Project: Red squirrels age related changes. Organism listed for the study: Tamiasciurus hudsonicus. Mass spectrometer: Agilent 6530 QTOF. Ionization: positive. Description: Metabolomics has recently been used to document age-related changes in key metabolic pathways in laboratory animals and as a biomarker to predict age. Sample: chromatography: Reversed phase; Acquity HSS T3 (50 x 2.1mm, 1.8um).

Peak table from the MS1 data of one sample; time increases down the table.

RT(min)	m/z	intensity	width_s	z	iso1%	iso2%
9.51	481.760	7.2e3	4	2	36	-
9.52	181.085	6.3e3	6	1	15	-
9.55	109.102	3.4e3	5	-	-	-
9.56	167.104	7.9e3	6	1	9	-
9.58	481.261	1.7e4	8	1	23	5
9.58	476.307	6.2e3	4	1	25	-
9.58	459.281	5.8e3	4	1	22	-
9.60	372.159	1.3e4	5	1	25	35
9.62	501.872	4.2e3	5	3	98	-
9.63	308.051	6.5e3	4	1	18	40
9.63	744.323	3.3e3	4	2	73	-
9.64	496.550	5.3e3	5	3	80	-
9.64	489.222	3.3e3	5	3	80	-
9.64	763.547	3.8e3	6	-	-	-
9.66	763.050	3.7e3	6	3	123	-
9.68	763.215	5.0e3	5	2	55	-
9.69	450.241	4.7e3	5	3	69	-
9.71	404.241	3.9e3	5	2	54	-
9.73	460.735	8.4e3	6	2	62	-
9.73	444.281	6.4e3	5	1	24	9
9.74	204.105	4.3e3	6	-	-	-
9.77	873.871	4.5e3	5	2	92	-
9.77	582.918	3.4e3	4	3	110	-
9.78	873.878	3.7e3	7	2	113	-
9.86	352.212	5.1e3	4	3	67	-
9.88	518.769	8.9e3	4	2	65	-
9.88	519.019	8.5e3	5	2	35	-
9.88	662.296	3.3e3	5	2	84	-
9.88	691.357	3.3e3	4	3	102	-
9.92	242.132	3.5e3	5	-	-	-
9.94	498.726	9.4e3	5	2	56	-
9.95	554.283	7.0e3	5	2	69	-
9.96	514.027	1.0e4	5	2	34	-
9.97	513.776	8.5e3	6	2	84	-
9.97	158.004	4.0e3	163	-	-	-
9.97	684.698	3.5e3	5	3	108	-
9.98	471.737	1.3e4	4	2	55	-
9.98	567.775	7.3e3	5	2	35	-
9.98	567.524	6.6e3	5	2	72	-
9.99	286.202	1.3e4	5	1	18	-
10.04	211.131	8.9e3	5	1	15	-
10.05	651.004	6.5e3	5	3	108	-
10.05	510.767	5.3e3	4	2	57	-
10.08	199.129	7.6e3	4	1	13	-
10.09	808.832	5.1e3	5	2	86	-
10.10	721.985	3.3e3	4	3	138	-
10.11	239.092	2.2e4	5	1	15	4
10.11	279.085	1.7e4	5	1	14	-
10.11	760.391	5.1e3	5	1	38	18
10.14	422.194	5.7e3	5	-	-	-
10.14	632.785	3.7e3	5	2	125	-
10.14	488.321	8.8e3	5	1	28	-
10.14	244.664	8.8e3	5	2	27	-
10.14	313.408	6.7e3	6	-	-	-
10.14	401.287	3.6e3	4	-	-	-
10.15	417.205	1.8e4	5	3	68	-
10.15	362.675	1.1e4	5	2	45	-
10.15	422.528	9.1e3	5	3	55	-
10.15	412.542	6.1e3	5	3	74	-
10.15	628.310	5.9e3	4	2	63	-
10.15	288.204	5.1e3	5	1	18	-
10.15	353.670	5.0e3	5	2	43	-
10.15	462.734	4.8e3	5	2	54	-
10.15	625.303	4.8e3	5	2	73	-
10.15	406.202	4.7e3	5	-	-	-
10.16	313.156	9.0e3	5	2	34	-
10.18	199.095	4.0e3	4	-	-	-
10.19	743.343	3.7e3	5	3	105	-
10.22	525.289	1.0e4	4	1	28	-
10.22	520.334	3.6e3	4	1	30	-
10.22	503.307	3.4e3	4	1	26	-
10.24	107.070	8.4e3	6	1	8	-
10.24	89.060	4.9e3	5	-	-	-
10.24	486.493	4.6e3	5	2	74	-
10.26	486.744	5.5e3	5	-	-	-
10.29	563.329	5.6e3	4	2	65	-
10.31	678.082	3.4e3	5	2	54	-
10.32	165.092	3.4e3	5	1	19	-
10.33	205.084	8.7e3	5	-	-	-
10.37	217.048	4.0e3	5	-	-	-
10.38	149.019	3.6e3	3	-	-	-
10.39	207.159	5.7e3	5	-	-	-
10.39	229.142	2.1e4	5	1	12	-
10.39	482.728	4.5e3	5	2	65	-
10.40	327.477	3.9e3	5	3	51	-
10.40	486.599	3.3e3	6	3	81	-
10.41	521.261	3.8e3	5	-	-	-
10.41	521.011	3.3e3	4	2	73	-
10.53	606.826	1.0e4	5	2	39	-
10.53	606.576	7.4e3	5	2	105	-
10.53	555.805	5.8e3	4	2	52	-
10.54	229.141	1.8e4	5	1	12	-
10.54	652.830	5.1e3	5	2	51	-
10.54	207.159	3.9e3	5	-	-	-
10.54	503.856	3.2e3	6	-	-	-
10.54	522.662	3.1e3	5	-	-	-
10.54	652.580	4.5e3	4	2	84	-
10.54	629.569	4.4e3	7	2	50	-
10.54	486.450	4.0e3	6	-	-	-
10.55	607.811	4.9e3	6	2	49	-
10.55	522.465	4.1e3	5	-	-	-
10.55	486.650	2.9e3	6	-	-	-
10.56	607.565	4.9e3	6	2	87	-
10.56	629.819	3.4e3	6	-	-	-
10.57	285.131	4.4e3	5	-	-	-
10.59	130.065	7.2e3	6	1	18	-
10.59	172.076	3.7e3	6	-	-	-
10.59	189.078	3.2e3	7	-	-	-
10.59	271.166	3.0e3	5	-	-	-
10.60	212.069	6.8e3	6	1	15	-
10.70	404.556	1.1e4	5	3	79	-
10.71	606.330	5.1e3	5	2	87	-
10.72	467.253	8.8e3	5	2	49	-
10.78	197.117	3.9e3	5	1	16	-
10.79	569.315	5.6e3	4	1	28	-
10.81	149.060	6.9e3	5	1	13	-
10.81	211.098	6.4e3	4	-	-	-
10.81	530.874	3.4e3	4	3	78	-
10.82	776.836	2.2e4	4	2	82	-
10.82	179.105	3.2e3	5	-	-	-
10.83	787.828	6.0e3	6	2	98	-
10.83	285.096	3.5e3	5	-	-	-
10.83	171.149	3.4e3	6	-	-	-
10.83	608.556	3.1e3	4	-	-	-
10.85	545.775	3.8e3	4	2	84	-
10.85	546.025	3.7e3	6	-	-	-
10.87	247.095	4.4e3	5	1	19	-
10.89	310.202	9.6e3	6	1	21	-
10.89	614.975	5.1e3	4	3	86	-
10.94	312.218	6.0e3	5	1	20	-
10.95	906.408	8.4e3	5	1	53	29
10.95	464.698	6.6e3	4	2	40	-
10.95	432.899	3.3e3	6	3	79	-
10.95	315.455	3.1e3	5	-	-	-
10.96	171.102	1.1e4	5	-	-	-
10.96	185.117	3.4e3	7	1	15	-
10.96	472.681	3.0e3	4	2	57	-
11.03	777.324	3.0e3	6	1	41	-
11.08	634.353	4.7e3	5	2	69	-
11.14	201.112	9.0e3	7	1	11	-
11.14	218.139	3.5e3	8	-	-	-
11.14	224.108	3.3e3	6	-	-	-
11.16	264.679	4.3e3	4	-	-	-
11.18	601.268	5.4e3	7	-	-	-
11.19	637.311	1.7e4	5	2	44	-
11.19	637.061	1.1e4	5	2	124	-
11.19	184.994	3.5e3	63	-	-	-
11.19	860.516	3.2e3	5	3	179	-
11.20	860.681	5.4e3	5	3	85	-
11.21	296.121	3.4e3	6	-	-	-
11.22	721.398	7.0e3	5	2	71	-
11.22	602.337	4.0e3	3	2	57	-
11.22	296.124	3.4e3	7	-	-	-
11.24	237.110	3.3e3	7	-	-	-
11.24	227.126	7.0e3	7	1	14	-
11.27	155.107	3.2e3	8	1	15	-
11.27	623.291	3.1e3	5	2	63	-
11.28	614.306	2.1e4	5	-	-	-
11.28	817.738	1.3e4	5	3	137	-
11.28	619.301	4.3e3	4	2	46	-
11.31	117.009	5.3e3	5	-	-	-
11.32	411.106	2.2e4	4	1	24	5
11.32	137.524	1.4e4	5	-	-	-
11.32	279.018	5.1e3	5	1	13	-
11.32	294.992	3.3e3	5	1	15	30
11.32	326.007	3.1e3	4	-	-	-
11.34	408.240	7.0e3	5	3	74	-
11.34	468.908	3.7e3	5	3	85	-
11.34	351.933	3.5e3	3	2	42	-
11.34	469.238	3.0e3	6	3	46	-
11.39	709.025	7.6e3	6	1	13	-
11.39	708.359	9.2e3	6	3	107	-
11.39	425.818	5.1e3	6	-	-	-
11.40	425.618	7.8e3	6	-	-	-
11.40	425.418	5.8e3	7	1	15	-
11.41	709.358	4.2e3	6	-	-	-
11.48	521.767	1.9e4	5	2	62	-
11.48	222.057	7.4e3	5	-	-	-
11.48	522.518	6.0e3	5	-	-	-
11.49	522.018	2.0e4	5	1	5	-
11.49	695.355	7.8e3	6	3	128	-
11.49	200.074	6.6e3	5	-	-	-
11.50	229.141	4.8e3	4	1	18	-
11.55	310.202	4.6e3	4	-	-	-
11.56	547.029	6.0e3	5	2	35	-
11.56	546.778	5.2e3	7	2	85	-
11.59	384.175	3.1e3	5	1	23	-
11.68	310.202	2.0e4	5	1	21	5
11.73	333.145	1.7e4	5	1	22	-
11.73	211.097	4.4e3	5	1	13	-
11.77	805.409	3.0e3	5	1	42	22
11.78	576.901	8.8e3	5	-	-	-
11.79	577.101	1.4e4	6	-	-	-
11.79	721.126	1.3e4	5	2	56	-
11.79	577.301	1.3e4	5	-	-	-
11.79	720.875	8.9e3	6	2	126	-
11.79	577.501	7.8e3	5	-	-	-
11.80	577.704	4.0e3	5	-	-	-
11.84	184.992	4.2e3	50	-	-	-
11.85	213.066	6.0e3	5	-	-	-
